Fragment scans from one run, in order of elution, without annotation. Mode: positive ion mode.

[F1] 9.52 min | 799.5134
86.0960	0.05
107.0834	0.06
121.0990	0.06
131.0837	0.05
184.0750	1.00
185.0786	0.12
215.1441	0.05
217.1752	0.05
257.1283	0.05
333.1714	0.05
355.1497	0.05
361.1741	0.08
379.1824	0.05
396.2142	0.05
397.1937	0.06
411.2878	0.05
434.2452	0.05
439.2204	0.05
440.1749	0.05
512.3259	0.05
517.3233	0.05
545.2381	0.07
558.2446	0.05
579.3662	0.07
607.3420	0.05
633.4084	0.05
650.5628	0.05
655.5681	0.06
659.5943	0.06
659.6650	0.06
661.6382	0.07
739.4487	0.06
760.5541	0.05
797.5109	0.09
797.5569	0.05
799.5015	0.09

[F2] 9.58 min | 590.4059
97.1018	0.11
169.0438	0.13
177.0901	0.28
178.0912	0.29
183.0596	0.14
206.1032	0.12
207.1376	0.15
209.0789	0.12
221.1109	0.19
265.1818	0.16
278.1740	0.14
281.1870	0.12
309.2019	0.25
309.3472	0.14
310.3108	0.26
313.2035	0.11
325.1995	0.16
327.3323	0.11
366.1627	0.15
374.3697	0.11
383.2175	0.11
385.2515	0.14
389.1827	0.11
391.2821	0.12
392.2869	0.12
417.2297	0.11
442.3127	0.11
478.2786	0.72
479.2829	0.24
507.3257	0.11
518.3184	0.13
531.4203	0.12
534.3362	0.14
571.4507	0.11
587.5360	0.13
590.4022	1.00

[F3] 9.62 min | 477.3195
107.0853	0.08
143.0641	0.09
147.1226	0.10
150.1301	0.08
153.0533	0.19
154.0598	0.09
155.0631	0.11
160.1187	0.08
179.1111	0.12
182.1273	0.14
191.0849	0.11
208.1331	0.11
208.1800	0.09
219.0686	0.09
225.1803	0.12
236.1311	0.11
241.1625	0.12
253.0686	0.09
253.1210	0.09
254.0644	0.11
293.1683	0.11
311.2958	0.23
312.3045	0.15
313.2707	0.11
346.2339	0.08
363.1620	0.08
363.2340	0.11
365.1938	0.37
366.1828	0.09
378.3047	0.11
417.2916	0.12
458.3796	0.09
460.3991	0.10
475.2870	0.08
475.3445	0.12
477.3176	1.00

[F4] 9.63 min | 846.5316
117.0921	0.06
132.0971	0.06
135.1197	0.07
184.0747	0.42
185.0794	0.06
217.0988	0.06
242.2812	0.06
257.1312	0.08
258.1554	0.07
277.2174	0.08
293.1716	0.06
300.1423	0.06
349.1346	0.08
600.5509	0.07
614.3700	0.06
617.4007	0.08
661.6066	0.10
662.7335	0.06
693.4349	0.06
718.4048	0.06
719.5881	0.07
725.5245	0.07
729.7391	0.06
732.4642	0.06
734.4105	0.06
754.7096	0.06
784.4856	0.08
785.5435	0.12
790.5147	0.08
791.5096	0.08
811.0824	0.06
840.5574	0.06
843.5368	0.16
844.5303	0.27
844.6473	0.06
846.5335	1.00

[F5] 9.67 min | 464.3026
72.8747	0.08
84.0653	0.15
142.0248	0.09
147.1349	0.10
151.1134	0.10
164.1052	0.11
171.0658	0.14
173.0098	0.15
180.8715	0.10
181.1096	0.11
194.0466	0.11
195.0448	0.13
211.1450	0.10
222.0412	1.00
223.0474	0.09
224.0551	0.14
230.2048	0.08
263.1655	0.10
278.1041	0.66
279.1143	0.11
311.2977	0.10
320.3259	0.15
326.2471	0.09
326.3140	0.12
333.1301	0.13
334.1652	0.50
335.1651	0.16
352.1807	0.11
377.2986	0.10
390.2423	0.12
405.2916	0.13
406.2881	0.10
421.3994	0.12
423.2950	0.10
461.3258	0.10
462.3083	0.09

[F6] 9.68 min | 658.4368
87.0464	0.15
88.0501	0.14
115.0777	0.12
119.0872	0.14
122.1051	0.12
145.0949	0.14
153.8405	0.14
159.1370	0.12
185.1364	0.13
186.1196	0.14
197.0812	0.21
200.1217	0.17
203.1266	0.21
236.1206	0.14
245.1179	0.14
255.1400	0.12
261.1659	0.16
265.1589	0.12
279.1393	0.14
297.0970	0.12
301.2423	0.14
302.1400	0.12
305.1918	0.13
319.2073	0.16
330.2411	0.14
370.2657	0.14
380.3318	0.15
527.8567	0.16
546.3295	0.15
558.3592	0.14
578.4671	0.15
599.4465	0.20
617.0115	0.13
632.4457	0.18
655.4760	0.14
658.4297	1.00

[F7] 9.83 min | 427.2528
82.0651	0.13
139.1141	0.14
160.0007	0.13
164.9872	0.73
166.9842	0.27
179.0036	0.94
180.0048	0.42
180.9815	0.77
181.9802	0.22
184.0797	0.14
194.9989	0.74
195.9998	0.23
196.9771	0.36
197.0124	0.91
197.9792	0.15
198.9959	0.44
199.9977	0.13
207.1004	0.13
207.1748	0.15
210.9930	0.41
213.0085	0.65
214.0058	0.22
214.9882	0.71
215.0149	0.17
217.1957	0.18
224.0306	0.13
229.0037	1.00
229.9999	0.22
231.0160	0.20
232.9975	0.15
247.0121	0.32
247.0647	0.19
265.0747	0.32
281.0682	0.23
345.1751	0.13
427.2535	0.41

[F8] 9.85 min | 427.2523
164.9860	0.64
179.0036	0.85
180.0016	0.22
180.9820	0.26
194.9984	0.97
195.9992	0.19
196.9783	0.29
197.0115	0.74
198.0166	0.27
198.9931	0.72
207.1288	0.16
210.9920	0.18
211.9924	0.26
213.0076	0.39
213.0364	0.15
214.9874	1.00
215.9855	0.31
217.0001	0.15
223.0349	0.16
229.0033	0.63
230.0065	0.30
231.0206	0.33
247.0160	0.31
247.0623	0.22
247.9079	0.15
248.0243	0.17
248.9888	0.15
253.0832	0.15
263.0616	0.20
265.0752	0.45
281.0652	0.37
282.0875	0.18
283.0576	0.15
284.0641	0.15
329.1487	0.16
427.2529	0.42

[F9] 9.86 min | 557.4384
87.0512	0.15
107.0504	0.14
126.0641	0.12
133.0872	0.13
141.1283	0.12
149.0591	0.30
149.0943	0.15
161.1266	0.14
164.1432	0.13
166.1006	0.15
181.1013	0.12
190.1300	0.12
191.1153	0.12
195.9630	0.15
205.1703	0.12
207.1374	0.22
208.1357	0.21
209.0989	0.13
223.1239	0.12
226.1479	0.14
228.1763	0.12
236.1326	0.19
240.0556	0.18
254.1368	0.21
254.2546	0.13
261.1633	0.12
271.1758	0.15
274.1086	0.19
289.1997	0.22
314.9114	0.14
317.1883	0.15
318.2147	0.12
386.2359	0.17
388.2340	0.12
444.2835	0.12
557.4410	1.00

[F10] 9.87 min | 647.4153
64.9023	0.15
86.0986	0.15
178.0831	0.17
217.1264	0.17
219.9817	0.14
233.1764	0.17
234.1117	0.14
235.1366	0.63
244.1445	0.17
252.2553	0.15
255.2032	0.15
257.2460	0.16
263.1259	0.34
264.2694	1.00
266.1339	0.17
275.7698	0.16
280.1477	0.16
281.1374	0.79
282.2844	0.34
282.3379	0.26
299.1512	0.23
306.1380	0.19
318.2325	0.16
329.1868	0.22
331.2097	0.16
338.3456	0.17
363.1395	0.17
375.2584	0.18
379.2186	0.21
382.2129	0.16
418.2669	0.19
486.3466	0.17
538.3360	0.28
587.3855	0.26
645.4243	0.22
647.4171	0.87

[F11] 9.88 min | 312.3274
81.0687	0.13
88.0761	0.10
93.0720	0.13
95.0830	0.10
102.0918	0.15
103.0975	0.07
116.1104	0.14
118.0643	0.12
130.0727	0.12
130.1226	0.23
146.0565	0.12
151.9967	0.16
158.1628	0.10
159.0741	0.11
172.1682	0.12
176.0675	0.07
186.0592	0.09
200.2043	0.08
202.0847	0.10
214.2206	0.09
218.8774	0.07
242.2442	0.10
266.9095	0.09
267.2668	0.09
268.3077	0.11
312.3298	1.00

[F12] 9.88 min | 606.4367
135.9228	0.09
190.1269	0.11
193.1211	0.12
200.1339	0.09
201.0292	0.10
215.1274	0.09
217.1227	0.32
218.1264	0.12
230.1533	0.10
234.1545	0.12
235.1339	0.26
236.1539	0.09
258.1500	0.40
259.1509	0.12
260.1779	0.10
264.2667	0.10
276.1593	1.00
277.1663	0.30
294.1698	0.10
295.1466	0.12
322.1649	0.66
323.1665	0.13
336.1808	0.56
336.2514	0.09
337.1837	0.16
364.1785	0.23
382.1805	0.18
413.2652	0.13
434.2910	0.45
435.2953	0.17
494.3121	0.33
496.2955	0.14
497.2924	0.09
603.4166	0.09
604.4110	0.10
606.4335	0.45

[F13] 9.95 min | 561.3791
74.9186	0.12
144.0817	0.10
149.1021	0.10
155.0092	0.11
174.1950	0.14
177.0982	0.12
184.9097	0.11
198.1009	0.13
218.1171	0.14
233.2403	0.12
235.1294	0.19
237.1165	0.37
238.1154	0.12
239.1235	0.10
241.0830	0.15
253.1472	0.13
255.1278	0.13
257.1671	0.11
282.2807	0.18
310.3124	0.28
317.1775	0.10
320.7526	0.11
344.2185	0.12
375.2595	0.12
388.2547	0.12
447.2354	0.17
449.2500	0.15
450.2525	0.10
498.3629	0.11
521.3108	0.10
558.3681	0.14
558.4475	0.14
559.3835	0.34
559.4502	0.17
559.5230	0.19
561.3807	1.00

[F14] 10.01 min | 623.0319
80.8988	0.10
115.0918	0.13
137.1121	0.10
144.0813	0.11
157.1197	0.10
168.0023	0.15
215.9758	0.10
234.1526	0.13
252.2699	0.14
264.2702	1.00
265.2736	0.39
267.7124	0.11
269.9352	0.15
282.2775	0.19
283.2887	0.10
287.9490	0.10
290.9324	0.13
340.3525	0.11
349.9728	0.11
351.9571	0.16
407.2983	0.12
413.9812	0.18
455.9889	0.13
475.9923	0.12
477.9877	0.24
484.8707	0.12
510.3101	0.21
510.3411	0.11
540.0060	0.50
541.0051	0.15
558.0209	0.16
619.3705	0.18
620.3749	0.14
620.4539	0.12
621.4106	0.15
623.0302	0.53

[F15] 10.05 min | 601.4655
151.1208	0.13
157.0998	0.12
159.1295	0.15
177.1297	0.14
179.1035	0.12
193.1324	0.13
222.0477	0.16
235.1381	0.26
247.9332	0.11
248.1711	0.14
251.1329	0.13
253.1405	0.11
258.1399	0.12
275.0015	0.12
276.1573	0.21
278.1354	0.11
278.2117	0.11
284.2052	0.13
293.2164	0.11
295.1931	0.14
302.1401	0.11
310.1396	0.12
317.1805	0.11
322.1619	0.34
389.2514	0.11
421.2616	0.23
434.2912	0.12
443.2290	0.11
475.3064	0.13
542.9987	0.15
568.1296	0.12
580.4148	0.12
596.8942	0.14
598.6406	0.11
599.5742	0.11
601.4649	1.00

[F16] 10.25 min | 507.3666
85.1037	0.08
98.0621	0.08
117.0880	0.08
126.1245	0.06
129.0682	0.06
136.0412	0.08
156.9852	0.05
171.1464	0.09
177.0926	0.09
184.8877	0.07
193.0537	0.09
196.1887	0.06
211.0623	0.08
247.2356	0.06
271.2662	0.10
283.1137	0.10
294.2111	0.08
313.2630	0.08
321.1686	0.08
332.3324	0.06
377.2330	0.06
393.2245	0.18
394.2304	0.06
395.1624	0.05
395.2407	0.28
396.2423	0.13
399.3105	0.07
405.9517	0.08
424.8096	0.08
451.3152	0.06
458.2762	0.09
489.4426	0.07
504.2892	0.14
505.2970	0.06
505.3610	0.07
507.3654	1.00

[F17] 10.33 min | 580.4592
107.0607	0.11
131.0906	0.11
137.1377	0.12
161.0617	0.12
163.1143	0.45
165.1356	0.12
190.1251	0.33
191.1093	0.16
192.1375	0.39
192.1630	0.11
193.0881	0.20
193.1381	0.20
207.0708	0.11
216.1046	0.17
216.8005	0.12
218.1194	0.15
220.0974	0.57
220.1382	0.21
223.0924	0.13
225.0705	0.18
236.1317	0.29
237.1352	0.26
238.1471	0.11
246.1085	0.20
262.1069	0.22
263.1164	0.22
264.1252	1.00
265.1278	0.30
280.1265	0.11
308.1229	0.13
397.2294	0.12
497.2863	0.37
498.2836	0.11
537.3161	0.11
539.3260	0.22
540.3237	0.26

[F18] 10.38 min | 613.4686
89.0622	0.26
97.0746	0.20
110.0620	0.21
111.1219	0.24
149.0614	0.34
151.0722	0.28
154.0553	0.20
167.0367	0.21
169.0504	0.29
170.0561	0.21
179.0438	0.25
195.0683	0.49
197.0809	0.25
219.1780	0.20
221.0468	0.69
222.0470	0.22
223.0627	0.69
224.0637	0.31
225.0473	0.29
226.0468	0.21
239.0587	0.55
241.0723	1.00
242.0766	0.21
250.1387	0.21
257.0660	0.35
281.0494	0.39
285.0073	0.45
298.0854	0.31
299.0656	0.66
299.3000	0.23
350.3044	0.21
351.2034	0.26
354.3303	0.20
355.0689	0.54
441.2355	0.24
611.4698	0.30

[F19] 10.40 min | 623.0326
87.9924	0.18
123.9972	0.17
155.0734	0.21
185.9543	0.21
186.9668	0.18
232.1787	0.23
237.2431	0.18
248.9798	0.20
252.2842	0.21
259.1246	0.17
262.1014	0.17
264.2674	0.76
265.2668	0.51
274.9555	0.17
282.2833	0.38
333.3227	0.17
351.9639	0.21
393.9584	0.34
394.9731	0.19
410.3413	0.21
413.9773	0.22
416.9596	0.20
445.0641	0.22
456.9972	0.23
475.4756	0.25
475.9956	0.33
477.9940	0.43
478.0538	0.19
540.0073	0.71
558.0149	0.51
559.4122	0.18
619.3613	0.30
620.4193	0.26
620.4544	0.27
621.4382	0.25
623.0312	1.00

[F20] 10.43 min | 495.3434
109.0622	0.14
109.0999	0.08
123.1176	0.08
135.0459	0.08
153.0594	0.12
153.0795	0.09
179.1778	0.10
181.0498	0.25
182.0598	0.10
217.1107	0.08
226.8930	0.11
242.2133	0.08
251.0571	0.08
253.0421	0.08
254.0645	0.13
254.2927	0.10
259.1306	0.09
268.0376	0.13
297.2258	0.10
301.8082	0.14
303.8284	0.10
318.7908	0.12
336.8481	0.09
354.3258	0.08
355.4118	0.09
376.2719	0.08
381.7897	0.08
383.2248	0.18
383.2602	0.09
384.2215	0.08
422.8326	0.09
455.3078	0.09
476.4203	0.09
492.3313	0.08
493.2161	0.14
495.3506	1.00

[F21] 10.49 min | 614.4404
60.0266	0.09
80.0945	0.07
136.0783	0.09
169.0542	0.06
179.0716	0.08
181.0829	0.09
181.1578	0.08
183.0678	0.07
213.1167	0.07
219.1778	0.09
222.0537	0.06
233.1932	0.07
239.0925	0.07
241.1845	0.06
257.0702	0.06
263.0947	0.06
267.0852	0.06
271.1157	0.07
332.2383	0.07
351.2050	0.11
352.1892	0.06
363.2006	0.07
363.2991	0.07
390.1849	0.08
439.2289	0.07
452.3824	0.06
502.3164	0.25
503.3107	0.24
504.3084	0.10
552.4707	0.07
594.3958	0.07
596.5059	0.07
611.2761	0.07
611.4152	0.06
611.8941	0.12
614.4402	1.00

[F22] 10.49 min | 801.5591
87.0495	0.19
117.0916	0.27
131.9226	0.20
164.0085	0.20
175.1668	0.19
184.0739	0.55
191.1375	0.31
199.1372	0.18
212.1167	0.22
254.1060	0.19
259.1469	0.18
261.1184	0.20
281.2838	0.24
291.0895	0.19
303.1292	0.19
310.1431	0.21
310.3151	0.19
313.0977	0.22
323.1310	0.19
338.1559	0.20
341.1931	0.18
384.1895	0.19
577.5276	0.19
608.4010	0.22
610.4670	0.18
611.4890	0.19
621.4736	0.18
675.4014	0.19
685.5597	0.18
702.5585	0.18
719.5148	0.19
720.5632	0.22
741.5338	0.34
742.5446	0.28
785.6412	0.19
801.5577	1.00

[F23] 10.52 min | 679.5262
117.0883	0.10
124.0151	0.12
124.0860	0.10
233.1282	0.12
251.1387	0.13
273.2203	0.12
279.1331	0.24
307.2485	0.12
308.2039	0.24
310.3084	0.11
332.3949	0.10
350.7254	0.14
353.2103	0.34
354.2111	0.13
371.2221	0.11
391.2607	1.00
392.2637	0.36
409.2759	0.13
437.3427	0.18
463.3060	0.10
464.4491	0.10
465.3334	0.19
483.3318	0.20
507.3362	0.13
521.3938	0.12
535.4827	0.11
536.4738	0.10
538.4836	0.17
564.3610	0.14
578.5356	0.11
595.4772	0.12
619.4053	0.11
676.5659	0.15
677.4100	0.42
677.4699	0.13
679.5195	0.14

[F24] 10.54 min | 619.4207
169.0883	0.09
200.1320	0.12
230.9421	0.08
241.1173	0.07
264.2661	0.25
265.2763	0.14
271.1950	0.08
271.9288	0.08
310.9988	0.09
331.9604	0.10
349.9778	0.08
391.2181	0.08
393.9784	0.08
395.1709	0.14
413.9832	0.07
477.9926	0.11
494.1611	0.09
507.2979	0.26
508.2896	0.13
509.3114	0.12
510.3274	0.07
511.2933	0.08
533.7159	0.08
535.7569	0.07
538.4625	0.07
540.0055	0.24
541.0311	0.10
541.0811	0.08
558.0152	0.11
559.5237	0.07
580.3430	0.08
615.2076	0.08
616.4612	0.15
616.5809	0.07
617.5223	0.09
619.4172	1.00

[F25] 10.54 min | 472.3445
84.9262	0.23
96.0453	0.19
115.9618	0.17
120.0828	0.19
129.0740	0.22
157.9211	0.17
166.0975	0.20
177.0932	0.19
184.0771	0.29
185.1019	0.23
186.0876	0.20
198.0928	0.17
199.0873	0.23
205.1063	0.25
221.0630	0.17
221.1030	0.17
250.1095	0.24
251.0455	0.35
278.1065	0.22
290.1753	0.27
307.1114	0.22
314.2141	0.27
315.2267	0.23
331.6743	0.24
332.2252	1.00
333.2285	0.46
335.2280	0.17
351.2694	0.18
360.2180	0.34
361.2570	0.21
362.2022	0.22
363.1787	0.21
415.3282	0.30
427.2975	0.21
469.3315	0.17
470.3845	0.21

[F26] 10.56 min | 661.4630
75.9388	0.13
94.0431	0.12
117.9630	0.15
126.1401	0.14
137.1331	0.13
142.1670	0.13
187.0999	0.12
211.2086	0.17
234.1485	0.12
280.1514	0.12
285.2411	0.12
377.2021	0.13
396.2452	0.15
405.2216	0.15
405.2483	0.23
407.3106	0.14
419.2355	0.12
440.2209	0.23
451.2963	0.12
489.3545	0.21
496.2799	0.14
508.3619	0.28
523.3815	0.14
523.4706	0.66
524.4763	0.29
551.3507	0.13
552.3469	0.27
584.4252	0.14
607.0092	0.14
607.3846	0.15
612.6248	0.13
659.3282	0.15
659.4386	0.17
659.5157	0.25
659.5955	0.13
661.4664	1.00

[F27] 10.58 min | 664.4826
97.1214	0.19
99.9628	0.14
125.0928	0.13
175.1034	0.15
175.1462	0.12
193.1238	0.12
195.1040	0.15
200.1677	0.14
207.1431	0.14
211.2081	0.20
220.1674	0.12
221.2306	0.13
229.1411	0.16
234.1482	0.25
239.2383	0.25
254.2422	0.14
260.1299	0.14
261.1857	0.14
262.1469	0.13
278.1433	0.17
280.2009	0.13
280.2642	0.12
282.3011	0.13
288.1965	0.13
336.2229	0.22
380.2074	0.20
391.3618	0.13
490.3131	0.13
523.4716	1.00
524.4770	0.29
525.4865	0.29
533.3233	0.12
533.4426	0.15
661.4617	0.67
662.4733	0.27
664.4804	0.59

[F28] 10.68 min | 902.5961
87.0448	0.07
129.0592	0.07
184.0751	0.07
203.1304	0.19
260.8746	0.10
261.1668	0.07
278.1322	0.07
312.2611	0.07
406.1854	0.13
407.1771	0.08
424.2036	0.07
427.1853	0.06
441.2560	0.07
460.2848	0.06
481.2780	0.07
505.2552	0.11
536.3352	0.07
564.2369	0.08
573.3535	0.06
621.3150	0.06
621.3497	0.08
644.2610	0.07
655.5160	0.06
738.5376	0.13
754.5471	0.09
778.5976	0.08
823.5351	0.10
842.5621	0.08
843.6450	0.06
865.0087	0.06
899.5680	0.09
899.6138	0.08
899.6750	0.06
900.5724	0.16
900.6863	0.07
902.5990	1.00

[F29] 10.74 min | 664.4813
95.0870	0.07
106.1331	0.07
215.7918	0.07
216.1371	0.16
234.1606	0.08
239.2419	0.11
260.1303	0.11
261.1313	0.08
316.1934	0.07
324.1445	0.09
334.2049	0.10
340.1751	0.08
346.2751	0.07
362.1961	0.07
373.2552	0.08
380.2088	0.14
436.2688	0.13
438.2514	0.08
440.2302	0.10
441.2265	0.07
495.2794	0.08
513.7531	0.08
523.4725	0.42
523.5437	0.10
524.4764	0.14
549.3381	0.07
550.3632	0.18
551.3750	0.12
552.3536	0.36
553.3571	0.20
554.3479	0.23
563.3633	0.07
604.4556	0.08
608.1947	0.08
662.5038	0.72
664.4781	1.00

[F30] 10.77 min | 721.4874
115.0773	0.14
117.0889	0.12
132.8626	0.12
171.0657	0.11
184.0745	0.52
193.1434	0.11
206.1432	0.12
215.1615	0.16
227.2076	0.13
233.1824	0.12
237.0929	0.12
249.0741	0.25
264.2704	0.19
265.0710	0.18
265.2762	0.19
267.0871	0.34
268.0906	0.23
285.0996	0.24
333.1409	0.12
465.3364	0.15
477.1715	0.13
519.5033	0.17
538.5146	0.18
577.5171	0.31
578.5231	0.16
579.5345	0.11
605.5493	0.11
627.5341	0.18
669.3949	0.13
670.3972	0.15
702.3952	0.14
703.3998	0.22
718.5645	0.15
719.4717	0.52
719.5562	0.12
721.4836	1.00

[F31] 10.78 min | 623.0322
107.0916	0.21
165.1254	0.20
167.1778	0.21
195.0681	0.18
207.8448	0.22
207.9853	0.19
221.9350	0.18
228.9308	0.20
236.2336	0.18
250.2516	0.18
252.2638	0.21
253.2700	0.20
264.2701	0.97
264.3212	0.24
265.2733	0.28
282.2755	0.21
292.9270	0.18
318.1866	0.18
324.2896	0.18
331.9614	0.23
371.3182	0.19
394.0133	0.26
399.2270	0.20
437.6803	0.19
455.9816	0.34
475.9881	0.36
477.9871	0.37
512.2709	0.24
540.0090	1.00
548.6411	0.19
558.0198	0.27
558.0807	0.19
567.3168	0.35
620.3640	0.33
621.4143	0.27
623.0302	0.97

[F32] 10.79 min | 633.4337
105.0361	0.04
117.0901	0.06
223.0526	0.06
223.1359	0.04
230.1474	0.05
239.0511	0.04
241.0667	0.10
241.1163	0.05
264.2707	0.06
283.2824	0.05
323.2951	0.07
332.7781	0.04
337.3008	0.04
347.1855	0.04
356.1317	0.04
370.6748	0.04
409.1855	0.05
457.3039	0.08
462.1670	0.04
471.5128	0.04
472.4240	0.04
521.3093	0.34
522.3119	0.07
522.3719	0.04
523.3240	0.11
524.3243	0.07
548.2963	0.04
573.0054	0.04
577.3706	0.07
578.3616	0.08
579.3755	0.06
615.0671	0.05
630.6295	0.04
631.4002	0.06
631.4584	0.08
633.4319	1.00

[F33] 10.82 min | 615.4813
87.0519	0.17
115.0875	0.12
152.0826	0.11
163.1160	0.16
169.0494	0.31
177.0898	1.00
177.1719	0.14
178.0929	0.27
179.1087	0.12
193.1200	0.57
194.0560	0.11
195.0643	0.16
221.0457	0.32
221.1210	0.20
223.0644	0.13
226.0733	0.14
227.2105	0.14
237.1786	0.14
239.0620	0.19
241.0704	0.24
242.0711	0.11
251.1643	0.11
281.1669	0.12
309.2065	0.29
337.2360	0.29
338.2348	0.12
353.2713	0.11
409.2838	0.12
410.2926	0.12
469.3456	0.92
470.3481	0.30
470.3870	0.11
490.3399	0.11
497.3778	0.18
612.5261	0.14
613.4319	0.11

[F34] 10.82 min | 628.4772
79.8740	0.13
115.0875	0.14
131.0359	0.15
137.0632	0.13
146.0782	0.16
149.0626	0.24
167.0415	0.13
169.0527	0.35
173.1703	0.12
175.7987	0.13
177.0573	0.32
178.0541	0.13
179.0437	0.15
195.0651	0.20
197.0854	0.23
198.0865	0.18
221.0470	0.55
223.0627	0.35
239.0551	1.00
240.0625	0.17
241.0724	0.37
257.0633	0.18
264.2740	0.15
277.1085	0.13
278.1717	0.12
295.1248	0.25
296.1269	0.14
297.1345	0.44
309.2787	0.14
313.1210	0.15
314.1465	0.14
372.2074	0.13
517.3503	0.12
522.2722	0.12
625.2947	0.18
625.9112	0.13

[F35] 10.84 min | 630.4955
99.0430	0.11
101.9685	0.11
123.0781	0.09
125.1643	0.13
149.0600	0.16
167.0710	0.13
169.0526	0.21
177.0577	0.26
179.0379	0.11
179.0717	0.13
195.0677	0.39
197.0838	0.39
211.0579	0.10
221.0492	0.64
222.0538	0.12
223.0594	0.30
224.0756	0.09
239.0559	0.32
241.0730	1.00
242.0754	0.12
243.0715	0.09
259.0799	0.10
269.1373	0.19
295.1216	0.22
297.1324	0.15
315.1490	0.18
346.1646	0.09
369.1870	0.09
409.1835	0.11
414.2689	0.12
447.2309	0.10
521.3073	0.46
522.3265	0.10
523.3275	0.14
597.8957	0.12
627.4904	0.12

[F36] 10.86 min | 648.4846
126.1381	0.14
151.0756	0.18
161.0867	0.16
176.1076	0.15
187.0594	0.14
190.1251	0.47
191.1323	0.14
193.1161	0.23
208.0717	0.15
218.1347	0.14
222.1695	0.15
242.1243	0.14
252.2712	0.19
254.2427	0.15
256.8611	0.16
264.1355	0.14
264.2694	0.64
265.2726	0.25
278.1823	0.13
286.1461	1.00
287.1428	0.29
304.1553	0.29
322.1700	0.32
332.2232	0.39
334.2455	0.16
360.2194	0.24
378.2282	0.90
379.2337	0.32
388.2213	0.21
407.2296	0.23
424.2367	0.14
536.3605	0.17
587.4321	0.17
589.4593	0.15
646.4716	0.17
648.4832	0.29

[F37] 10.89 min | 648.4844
176.1080	0.16
188.1089	0.23
190.1234	0.41
191.1242	0.13
217.1275	0.11
226.1232	0.22
227.1093	0.17
240.1383	0.15
245.1229	0.27
246.1273	0.16
262.2618	0.18
263.1326	0.12
264.2708	0.57
265.2728	0.17
282.2812	0.17
286.1463	0.80
286.1931	0.27
287.1475	0.34
304.1564	0.42
322.1682	0.34
332.2269	0.22
336.2257	0.11
342.2099	0.13
360.2179	0.27
378.2281	1.00
379.2325	0.22
406.2249	0.52
407.2338	0.15
408.2338	0.15
434.2908	0.26
462.2855	0.16
490.3549	0.13
491.3697	0.17
536.3442	0.14
646.6244	0.14
648.4815	0.40

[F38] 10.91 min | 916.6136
124.0879	0.09
131.0431	0.09
227.2202	0.10
293.1252	0.08
294.1811	0.07
306.9767	0.08
321.1694	0.07
352.1228	0.08
360.1836	0.10
371.2082	0.08
378.1878	0.13
379.1888	0.08
393.2335	0.08
396.2033	0.10
439.1965	0.09
478.2155	0.08
493.2552	0.07
532.7653	0.10
554.3049	0.09
688.3433	0.07
707.4368	0.09
749.5444	0.07
750.5571	0.07
797.5667	0.08
838.5505	0.10
839.6100	0.08
855.6352	0.17
856.5994	0.12
862.6736	0.08
904.2365	0.08
911.6278	0.13
912.6368	0.12
913.6553	0.07
914.6016	0.24
914.6766	0.10
916.6132	1.00

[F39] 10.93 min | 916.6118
97.0687	0.09
131.0390	0.06
132.0392	0.09
178.1180	0.08
203.1264	0.06
265.1495	0.08
293.1724	0.08
311.1033	0.06
318.9996	0.06
319.2044	0.06
321.1405	0.07
333.2104	0.07
340.1477	0.06
378.1901	0.11
379.1947	0.11
390.1918	0.08
391.2252	0.06
411.2360	0.06
439.2543	0.07
553.4025	0.06
568.2770	0.07
649.8440	0.07
748.5533	0.06
783.0865	0.08
833.3539	0.08
854.5795	0.07
855.5659	0.10
855.6456	0.06
856.5789	0.07
859.5925	0.07
860.6096	0.07
912.6282	0.09
912.6718	0.08
913.6518	0.07
914.5942	0.14
916.6127	1.00

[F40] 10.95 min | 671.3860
87.0477	0.12
123.1156	0.11
132.1101	0.11
142.1198	0.11
157.1050	0.09
174.0034	0.10
193.0470	0.12
208.0372	0.09
233.1188	0.10
233.2098	0.10
235.0957	0.09
250.1891	0.09
251.0891	0.10
279.0847	0.10
286.0146	0.12
327.2034	0.10
337.1007	0.11
341.1934	0.09
348.3650	0.12
372.1620	0.10
385.2366	0.10
411.2199	0.10
453.3092	0.09
459.2683	0.10
549.4710	0.10
564.4122	0.09
575.5170	0.09
580.0180	0.12
588.5452	0.10
614.4770	0.14
668.5333	0.10
668.5796	0.14
669.3751	0.11
669.4399	0.14
669.6470	0.11
671.3890	1.00

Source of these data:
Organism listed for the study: Homo sapiens
MS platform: maXis
Study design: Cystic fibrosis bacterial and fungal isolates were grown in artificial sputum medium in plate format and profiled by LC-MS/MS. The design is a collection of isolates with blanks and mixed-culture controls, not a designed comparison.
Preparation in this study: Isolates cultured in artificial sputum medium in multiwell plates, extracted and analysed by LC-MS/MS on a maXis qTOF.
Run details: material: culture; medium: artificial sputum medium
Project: CF Strains ASM Media
Keywords: Cystic Fibrosis, isolates, pathogen
